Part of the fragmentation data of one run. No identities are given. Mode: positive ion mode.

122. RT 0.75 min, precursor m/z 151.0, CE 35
110.0 <100>
127.9 <4>

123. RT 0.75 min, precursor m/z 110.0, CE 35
66.0 <100>
69.0 <11>
81.9 <29>
89.5 <2>

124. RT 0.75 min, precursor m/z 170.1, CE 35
110.0 <100>
128.1 <7>
129.0 <90>
146.9 <13>

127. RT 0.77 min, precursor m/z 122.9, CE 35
73.6 <10>
82.0 <100>
95.1 <2>
98.2 <1>
100.0 <2>
102.1 <4>
104.6 <8>
108.0 <2>
113.7 <17>

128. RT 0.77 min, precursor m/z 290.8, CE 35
123.0 <2>
207.0 <100>

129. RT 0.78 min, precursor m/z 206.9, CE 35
122.9 <100>

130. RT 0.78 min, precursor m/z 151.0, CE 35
110.0 <100>
127.9 <3>

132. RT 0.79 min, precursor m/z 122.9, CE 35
81.9 <100>
90.6 <4>
95.1 <11>
101.3 <10>
105.0 <6>

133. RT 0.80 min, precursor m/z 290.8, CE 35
123.0 <2>
206.9 <100>

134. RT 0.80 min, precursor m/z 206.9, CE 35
122.9 <100>

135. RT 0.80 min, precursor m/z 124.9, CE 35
82.9 <69>
83.9 <100>
92.5 <23>
94.5 <15>
107.0 <44>
109.6 <22>
115.7 <48>
117.2 <16>

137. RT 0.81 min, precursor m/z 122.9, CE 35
81.8 <17>
83.1 <7>
102.1 <11>
105.1 <5>
113.6 <100>
